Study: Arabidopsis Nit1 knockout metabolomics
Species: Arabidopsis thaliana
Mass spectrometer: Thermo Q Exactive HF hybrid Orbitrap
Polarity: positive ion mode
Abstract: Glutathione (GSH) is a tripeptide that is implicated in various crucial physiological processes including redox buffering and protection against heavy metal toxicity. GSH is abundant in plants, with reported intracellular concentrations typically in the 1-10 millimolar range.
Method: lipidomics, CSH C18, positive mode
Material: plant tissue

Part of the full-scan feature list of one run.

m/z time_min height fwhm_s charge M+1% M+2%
341.3208 9.28 7.5e5 3 - - -
421.3107 9.28 6.6e5 3 - - -
842.7262 9.28 6.1e5 3 - - -
793.6611 9.28 6.0e5 6 - - -
557.4354 9.28 5.8e5 4 - - -
794.6817 9.28 5.5e5 2 - - -
767.5885 9.30 7.4e5 4 - - -
900.7139 9.31 4.8e6 4 - - -
964.8397 9.31 1.0e6 4 1 65 15
599.4832 9.31 7.5e5 3 - - -
531.4208 9.31 7.1e5 3 - - -
679.6190 9.32 7.7e5 3 1 60 -
706.6508 9.34 5.6e6 4 1 50 12
873.6954 9.34 4.9e6 4 1 67 20
880.7193 9.34 2.9e6 4 1 74 25
901.7183 9.34 1.8e6 5 1 19 -
786.7492 9.34 1.6e6 2 1 61 -
409.3832 9.34 1.3e6 6 1 25 -
543.4933 9.34 1.1e6 4 1 28 -
915.6859 9.34 8.5e5 4 1 51 -
395.3677 9.34 7.5e5 4 1 35 -
745.6696 9.34 7.0e5 3 - - -
744.6662 9.34 6.6e5 6 - - -
863.6910 9.34 6.2e5 4 1 62 -
1008.8388 9.34 5.2e5 4 1 78 -
656.5984 9.34 1.1e6 4 1 63 -
920.7720 9.38 1.1e6 4 1 61 28
925.7265 9.38 5.2e5 4 1 50 -
994.8597 9.41 1.1e6 5 1 68 36
413.2667 9.42 2.9e6 10 - - -
324.2173 9.42 1.1e6 12 - - -
999.8152 9.42 9.7e5 3 1 63 22
942.8134 9.42 5.3e5 2 1 63 30
317.1152 9.42 5.3e5 10 1 26 -
414.2701 9.44 8.7e5 10 1 14 -
131.1625 9.45 2.3e6 6 - - -
644.5985 9.45 1.9e6 4 1 42 14
856.7401 9.45 7.7e5 3 1 59 -
543.4928 9.45 5.4e5 4 - - -
214.1021 9.48 1.5e6 20 - - -
214.0742 9.48 6.2e5 26 - - -
160.0759 9.49 2.1e6 4 1 12 -
216.9230 9.49 6.2e5 35 - - -
994.8600 9.53 8.6e5 4 1 72 32
1024.8701 9.53 6.8e5 4 1 76 30
483.4928 9.53 5.3e5 4 - - -
743.6483 9.54 6.5e5 4 1 59 -
889.5484 9.54 6.1e5 4 2 123 -
387.3991 9.54 5.7e5 4 1 36 -
704.7081 9.55 2.4e6 5 1 56 16
896.7883 9.56 1.6e6 3 1 76 28
1069.3513 9.57 3.0e6 3 1 94 64
1068.3503 9.57 2.7e6 3 - - -
163.1330 9.57 1.8e6 18 1 13 -
532.5457 9.57 8.0e5 4 1 42 -
969.8044 9.57 7.8e5 8 1 87 -
964.8494 9.57 7.6e5 6 1 71 -
670.6142 9.57 7.0e5 4 1 54 -
369.3521 9.57 6.9e5 4 1 34 -
1086.9223 9.57 6.6e5 4 1 78 30
543.4932 9.57 5.4e5 3 1 45 -
1021.7997 9.58 3.1e6 4 1 73 30
679.6188 9.58 1.3e6 6 1 61 23
676.6039 9.58 1.6e6 6 1 51 -
780.6662 9.58 1.4e6 3 1 49 22
981.8070 9.58 1.2e6 3 1 71 26
749.6240 9.58 8.4e5 3 1 61 11
844.7402 9.58 5.9e5 7 - - -
477.4462 9.59 8.7e5 5 1 44 -
773.7011 9.59 8.4e5 5 1 30 -
682.6518 9.59 6.6e5 5 1 57 -
381.3521 9.61 9.4e5 5 - - -
681.5594 9.63 1.3e6 7 1 46 -
133.8123 9.63 7.2e5 3 - - -
133.5901 9.64 1.1e6 4 3 33 -
812.6388 9.64 1.1e6 4 1 68 18
133.7013 9.64 8.9e5 3 3 21 -
795.6121 9.64 1.1e6 4 1 63 20
896.6744 9.64 6.4e5 5 1 53 -
658.6143 9.67 9.3e5 5 1 42 -
891.6847 9.69 6.9e5 4 - - -
772.6977 9.70 1.4e6 4 1 58 20
940.8344 9.70 5.3e5 4 1 86 37
611.5559 9.71 6.4e5 5 1 49 -
901.7267 9.72 5.6e6 4 1 62 21
994.8598 9.72 2.8e6 5 1 74 27
999.8150 9.72 1.6e6 6 1 80 29
191.0706 9.72 1.2e6 5 - - -
680.6221 9.72 8.5e5 4 1 43 -
964.8491 9.72 8.4e5 4 1 72 72
163.1330 9.74 1.8e6 22 - - -
214.1006 9.75 1.1e6 4 - - -
214.1056 9.75 5.9e5 20 - - -
1008.8769 9.76 5.7e5 6 1 86 25
812.7288 9.77 7.9e5 3 1 69 -
367.3363 9.77 6.9e5 3 1 32 -
731.6541 9.77 5.6e5 4 1 37 -
919.7890 9.77 5.6e5 5 1 65 -
214.1021 9.78 1.4e6 20 - - -
708.6666 9.80 9.7e5 4 1 50 -
